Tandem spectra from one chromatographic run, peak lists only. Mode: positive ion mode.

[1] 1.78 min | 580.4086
(104.108 2)
(184.074 12)
(504.345 7)
(522.354 100)
(580.407 13)

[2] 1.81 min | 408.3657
(88.117 3)
(100.115 14)
(133.087 15)
(149.021 53)
(167.038 8)
(175.108 3)
(195.121 45)
(283.041 11)
(309.156 15)
(325.201 4)
(326.215 43)
(349.194 12)
(390.330 17)
(391.294 17)
(408.360 100)

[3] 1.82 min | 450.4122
(84.086 9)
(88.077 8)
(88.114 38)
(100.114 25)
(127.086 7)
(147.111 8)
(175.017 3)
(319.194 6)
(351.191 12)
(367.190 8)
(367.228 16)
(377.079 21)
(377.109 8)
(408.275 22)
(414.339 13)
(433.153 100)
(433.174 13)
(433.210 9)
(450.408 52)

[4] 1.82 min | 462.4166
(55.057 2)
(59.065 1)
(83.087 6)
(84.083 3)
(100.113 33)
(119.090 1)
(248.202 1)
(281.174 1)
(282.184 12)
(325.038 2)
(341.002 2)
(341.020 6)
(342.201 3)
(343.199 7)
(379.225 3)
(401.209 2)
(402.200 26)
(427.312 2)
(429.071 6)
(432.241 2)
(445.122 11)
(462.414 100)

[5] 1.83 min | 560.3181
(86.099 1)
(104.106 3)
(162.959 1)
(184.085 1)
(321.208 1)
(477.294 1)
(478.181 1)
(478.215 1)
(501.212 1)
(501.242 13)
(502.300 1)
(504.266 1)
(560.311 100)

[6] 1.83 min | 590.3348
(100.113 10)
(165.030 3)
(183.037 4)
(183.046 4)
(184.073 5)
(229.002 32)
(279.233 2)
(319.198 1)
(327.288 2)
(379.107 14)
(401.272 3)
(429.297 3)
(435.168 100)
(491.214 4)
(491.235 41)
(493.398 2)
(493.408 3)
(493.419 4)
(510.444 10)
(530.114 2)
(532.327 5)
(590.338 69)

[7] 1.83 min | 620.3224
(86.100 1)
(100.118 2)
(104.108 3)
(162.951 1)
(184.073 2)
(191.091 1)
(195.044 2)
(213.047 2)
(259.005 5)
(259.031 1)
(321.216 2)
(457.201 6)
(465.179 21)
(501.227 2)
(504.263 4)
(504.281 1)
(521.234 9)
(560.199 6)
(560.290 2)
(560.307 6)
(560.364 1)
(620.326 100)

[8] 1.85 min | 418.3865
(83.088 6)
(100.113 54)
(289.133 2)
(319.173 8)
(319.199 15)
(336.132 3)
(345.206 6)
(358.167 5)
(377.153 5)
(383.271 4)
(383.307 2)
(401.262 10)
(418.386 100)

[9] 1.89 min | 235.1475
(57.078 2)
(100.109 4)
(179.108 23)
(190.076 4)
(193.924 8)
(205.102 47)
(219.116 8)
(220.120 100)
(235.146 39)

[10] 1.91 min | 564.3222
(100.115 16)
(119.084 6)
(220.127 4)
(223.152 6)
(235.150 38)
(237.154 2)
(237.169 9)
(281.108 1)
(299.125 2)
(313.131 4)
(313.151 2)
(331.148 36)
(339.254 3)
(340.252 1)
(413.194 6)
(435.160 2)
(435.180 2)
(465.221 21)
(504.137 4)
(529.340 9)
(547.264 5)
(564.327 100)

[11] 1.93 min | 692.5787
(83.086 1)
(100.111 19)
(143.150 1)
(184.072 8)
(295.126 2)
(510.351 4)
(527.217 1)
(575.460 8)
(630.309 11)
(632.162 3)
(632.277 2)
(634.427 10)
(692.585 100)

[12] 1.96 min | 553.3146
(119.084 3)
(553.311 100)

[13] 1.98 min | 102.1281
(58.068 7)
(59.063 1)
(60.048 71)
(60.083 14)
(72.083 1)
(74.098 4)
(84.084 1)
(102.130 100)

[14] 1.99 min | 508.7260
(55.057 3)
(83.088 15)
(100.112 100)
(104.108 2)
(166.062 2)
(409.333 8)

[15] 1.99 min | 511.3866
(86.098 4)
(104.108 22)
(105.111 6)
(125.000 6)
(166.062 2)
(184.073 100)
(185.076 33)
(258.111 2)
(328.292 7)
(434.277 3)
(493.346 57)
(509.726 3)

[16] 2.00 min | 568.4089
(104.108 2)
(184.073 11)
(492.343 7)
(510.354 100)
(568.407 12)

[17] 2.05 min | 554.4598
(223.051 11)
(321.024 4)
(327.199 11)
(397.066 5)
(451.219 18)
(453.119 27)
(456.134 10)
(457.141 18)
(494.216 5)
(496.342 4)
(509.185 85)
(513.205 22)
(537.382 6)
(554.462 100)

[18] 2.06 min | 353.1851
(55.058 3)
(83.051 14)
(84.084 5)
(95.093 3)
(127.089 1)
(147.082 5)
(147.114 1)
(159.019 10)
(202.925 9)
(211.052 5)
(240.133 3)
(254.140 4)
(270.099 1)
(336.300 13)
(353.185 100)

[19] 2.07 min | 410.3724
(59.063 35)
(59.071 4)
(81.070 1)
(88.111 2)
(179.106 4)
(262.987 2)
(368.189 5)
(369.189 3)
(369.209 4)
(393.248 4)
(410.373 100)

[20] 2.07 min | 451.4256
(100.114 9)
(147.115 2)
(181.017 1)
(223.050 2)
(224.050 1)
(244.999 5)
(317.284 1)
(321.041 1)
(335.297 6)
(352.321 27)
(377.104 3)
(378.091 3)
(432.775 1)
(433.156 3)
(434.156 100)
(451.422 20)

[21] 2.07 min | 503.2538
(83.054 6)
(100.115 7)
(227.047 5)
(257.060 3)
(283.111 12)
(313.119 65)
(369.179 3)
(391.137 10)
(447.186 51)
(447.204 7)
(503.252 100)

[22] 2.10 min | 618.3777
(88.077 23)
(88.114 100)
(119.086 27)
(133.065 7)
(263.129 12)
(307.118 4)
(397.200 14)
(411.179 7)
(531.273 93)
(616.396 3)

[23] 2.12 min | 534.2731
(119.086 2)
(120.089 1)
(147.021 1)
(223.053 2)
(244.997 5)
(279.112 1)
(321.030 7)
(335.178 2)
(377.091 19)
(433.155 100)
(478.210 2)
(489.218 6)
(534.274 61)

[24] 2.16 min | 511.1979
(184.072 1)
(455.134 31)
(493.355 1)
(511.196 100)

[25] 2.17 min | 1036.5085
(119.085 3)
(119.094 2)
(133.070 3)
(243.105 2)
(263.127 4)
(277.112 2)
(307.119 3)
(307.129 2)
(397.194 3)
(397.211 4)
(411.174 3)
(489.223 7)
(506.348 3)
(506.372 5)
(531.274 100)
(533.275 3)
(547.276 1)
(548.295 40)
(780.222 2)
(975.348 4)
(976.349 9)
(1036.511 37)

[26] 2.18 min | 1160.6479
(397.196 3)
(531.273 11)
(629.366 1)
(630.373 100)
(1100.627 2)
(1160.641 12)

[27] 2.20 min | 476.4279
(83.088 2)
(100.113 21)
(195.123 2)
(295.195 53)
(296.198 100)
(313.205 1)
(314.209 1)
(355.216 12)
(355.253 2)
(356.152 1)
(356.220 41)
(374.233 1)
(377.331 2)
(393.225 1)
(415.277 1)
(416.240 3)
(416.277 7)
(416.315 1)
(441.321 1)
(459.283 2)
(476.431 88)

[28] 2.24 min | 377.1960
(98.975 2)
(100.111 1)
(127.081 1)
(147.024 1)
(214.959 2)
(256.964 56)
(274.970 5)
(295.195 18)
(317.016 6)
(319.193 1)
(335.175 2)
(377.197 100)

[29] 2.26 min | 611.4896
(59.064 3)
(277.224 2)
(295.197 82)
(296.192 2)
(313.204 6)
(354.241 3)
(355.210 4)
(355.251 8)
(411.165 3)
(491.177 4)
(494.376 2)
(507.330 2)
(512.356 2)
(524.377 11)
(551.305 5)
(551.383 4)
(551.433 100)
(576.410 2)
(576.459 4)
(576.480 10)
(593.507 3)
(594.485 9)

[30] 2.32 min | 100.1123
(53.042 3)
(55.058 100)
(83.088 76)
(100.115 69)

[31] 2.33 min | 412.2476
(55.062 1)
(83.084 1)
(83.088 7)
(88.112 1)
(100.113 94)
(133.065 2)
(139.073 1)
(197.098 1)
(310.177 1)
(311.170 3)
(325.182 3)
(325.279 3)
(395.174 1)
(412.249 100)

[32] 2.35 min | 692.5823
(88.079 1)
(100.113 14)
(184.071 8)
(277.217 1)
(487.399 1)
(509.444 2)
(546.343 6)
(546.372 1)
(547.340 1)
(562.338 1)
(575.457 5)
(586.342 3)
(593.194 1)
(593.375 3)
(593.476 3)
(630.318 2)
(632.334 11)
(632.419 7)
(633.422 1)
(633.434 1)
(634.417 2)
(692.581 100)

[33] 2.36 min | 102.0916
(58.069 8)
(60.048 100)
(60.084 17)
(74.100 5)
(84.084 2)
(102.093 86)

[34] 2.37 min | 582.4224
(104.108 3)
(184.073 11)
(506.359 8)
(524.371 100)
(582.427 12)

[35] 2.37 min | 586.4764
(89.061 2)
(104.110 2)
(133.087 3)
(134.088 2)
(177.111 3)
(178.108 2)
(329.192 3)
(371.217 2)
(371.238 3)
(372.231 9)
(373.229 15)
(487.268 2)
(528.378 3)
(546.344 3)
(546.362 2)
(547.324 2)
(547.366 5)
(555.337 3)
(556.342 2)
(569.445 3)
(569.811 3)
(586.479 100)

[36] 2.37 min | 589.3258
(59.064 10)
(485.246 1)
(487.266 1)
(531.288 1)
(531.396 1)
(546.351 1)
(547.321 1)
(547.346 1)
(589.327 100)

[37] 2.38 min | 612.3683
(100.113 6)
(184.073 4)
(279.232 9)
(293.251 3)
(315.252 5)
(319.172 5)
(379.179 3)
(391.364 8)
(405.372 11)
(417.334 3)
(435.353 3)
(449.261 14)
(513.477 3)
(524.371 12)
(525.372 29)
(541.472 3)
(552.367 7)
(559.471 24)
(577.480 70)
(595.266 3)
(595.492 35)
(612.369 100)

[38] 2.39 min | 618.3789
(88.077 19)
(88.114 58)
(100.114 7)
(119.086 20)
(307.130 7)
(336.184 47)
(340.243 13)
(397.192 17)
(397.210 6)
(411.188 6)
(429.291 17)
(531.276 100)
(558.178 10)
(559.166 20)
(616.487 18)

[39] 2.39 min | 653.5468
(59.063 10)
(100.110 1)
(104.104 1)
(184.072 1)
(321.205 1)
(337.197 1)
(371.221 1)
(430.329 1)
(487.270 1)
(524.372 4)
(525.377 2)
(546.343 2)
(580.246 1)
(636.294 1)
(636.310 4)
(636.372 1)
(636.450 1)
(653.544 100)

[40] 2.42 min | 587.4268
(59.063 13)
(127.117 1)
(304.277 1)
(305.244 20)
(443.241 3)
(467.155 2)
(534.463 1)
(552.452 3)
(569.449 2)
(587.426 100)

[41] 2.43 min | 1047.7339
(487.277 1)
(506.370 1)
(524.370 11)
(546.349 9)
(547.356 10)
(548.361 1)
(627.484 1)
(927.674 1)
(1029.642 1)
(1047.728 100)

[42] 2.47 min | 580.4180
(100.111 3)
(121.106 2)
(136.935 3)
(147.115 2)
(161.133 5)
(175.151 2)
(184.077 3)
(189.165 2)
(215.180 3)
(229.202 2)
(254.011 2)
(287.269 3)
(369.352 100)
(459.217 44)
(464.236 3)
(479.186 2)
(519.238 5)
(520.270 66)
(535.309 2)
(563.181 2)
(563.322 2)
(580.413 40)

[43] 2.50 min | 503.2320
(83.085 5)
(100.113 27)
(101.116 9)
(104.995 1)
(147.020 25)
(165.032 5)
(175.018 7)
(241.064 5)
(321.029 56)
(338.964 3)
(377.092 100)
(420.975 4)
(433.150 37)
(443.145 4)
(459.247 11)
(503.229 64)

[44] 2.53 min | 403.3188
(59.063 26)
(89.120 11)
(129.021 82)
(138.998 53)
(157.012 14)
(165.094 29)
(213.079 65)
(247.251 70)
(271.142 18)
(321.213 100)
(345.189 62)
(385.302 77)
(385.317 66)

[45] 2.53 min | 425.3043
(100.115 3)
(127.115 2)
(240.148 2)
(305.223 6)
(324.188 8)
(326.276 4)
(365.215 1)
(365.258 1)
(408.336 1)
(425.300 100)

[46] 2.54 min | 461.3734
(59.062 28)
(59.066 100)
(322.220 66)
(362.313 70)
(378.191 71)
(403.255 74)
(461.371 66)

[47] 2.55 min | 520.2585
(100.112 3)
(177.108 16)
(184.074 25)
(205.158 9)
(321.034 17)
(377.080 100)
(377.110 18)
(433.156 19)
(433.176 19)
(467.373 20)
(479.205 14)
(503.235 90)
(503.281 28)
(503.400 40)
(503.424 14)
(520.252 56)

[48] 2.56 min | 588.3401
(100.114 2)
(219.175 7)
(263.237 3)
(427.276 8)
(528.170 13)
(528.205 2)
(588.336 100)

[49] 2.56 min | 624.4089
(59.065 53)
(100.117 62)
(184.072 52)
(207.038 100)
(221.079 11)
(401.323 31)
(465.180 33)
(525.359 71)
(564.151 18)
(564.181 92)
(564.329 18)
(571.473 18)
(606.411 38)

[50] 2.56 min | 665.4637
(100.113 20)
(184.073 4)
(318.142 2)
(337.030 1)
(447.158 6)
(637.296 11)
(665.458 100)

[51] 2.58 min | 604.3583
(74.098 16)
(119.084 4)
(133.065 1)
(321.212 7)
(437.196 1)
(440.157 4)
(531.271 12)
(604.361 100)

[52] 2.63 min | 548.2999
(117.069 1)
(119.085 34)
(133.065 6)
(135.080 2)
(235.149 2)
(261.108 2)
(263.127 9)
(277.108 1)
(307.117 5)
(397.198 11)
(411.179 5)
(531.271 100)
(548.297 8)

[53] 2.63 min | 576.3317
(111.042 1)
(119.085 35)
(133.064 6)
(135.082 2)
(235.143 1)
(237.162 1)
(243.102 3)
(263.126 12)
(307.115 4)
(397.203 11)
(411.176 7)
(516.266 1)
(516.348 2)
(531.272 100)
(576.331 60)

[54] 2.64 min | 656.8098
(337.025 2)
(338.029 3)
(339.025 1)
(393.083 2)
(394.088 2)
(395.089 2)
(469.125 1)
(471.119 1)
(525.176 6)
(526.180 4)
(527.182 7)
(581.239 29)
(582.244 10)
(583.244 38)
(584.249 2)
(637.303 70)
(638.313 3)
(639.308 100)
(640.314 6)
(648.293 3)
(654.324 10)
(656.810 19)

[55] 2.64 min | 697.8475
(100.112 5)
(337.019 2)
(393.085 2)
(469.115 1)
(525.165 5)
(581.237 26)
(582.245 7)
(637.302 100)
(638.310 26)
(656.339 1)
(657.256 2)
(659.284 78)
(660.293 2)
(697.839 15)

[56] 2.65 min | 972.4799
(525.176 1)
(581.242 12)
(637.305 100)
(638.307 2)
(654.330 27)
(972.477 22)

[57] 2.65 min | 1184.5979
(119.087 2)
(307.113 2)
(397.196 5)
(411.180 3)
(531.273 100)
(548.300 9)
(637.303 11)
(654.323 2)
(1184.599 55)

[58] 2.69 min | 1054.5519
(104.110 4)
(418.274 15)
(524.364 51)
(531.262 24)
(736.374 15)
(736.414 20)
(992.346 29)
(994.239 20)
(1024.429 18)
(1054.558 100)

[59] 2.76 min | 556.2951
(55.058 1)
(59.063 1)
(83.087 2)
(89.066 3)
(100.114 33)
(133.085 2)
(133.094 1)
(185.101 1)
(371.218 6)
(371.239 1)
(496.193 2)
(539.426 1)
(539.474 2)
(556.301 100)

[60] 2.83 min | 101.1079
(54.043 7)
(55.057 36)
(56.060 55)
(59.063 39)
(60.045 4)
(83.085 9)
(84.091 100)

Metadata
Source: Homo sapiens
Sample: material: plasma; clinical group: scleroderma, high risk, borderline pulmonary pressures; method: reversed-phase LC-MS, positive mode, QTOF; treatment: peak exercise
Project: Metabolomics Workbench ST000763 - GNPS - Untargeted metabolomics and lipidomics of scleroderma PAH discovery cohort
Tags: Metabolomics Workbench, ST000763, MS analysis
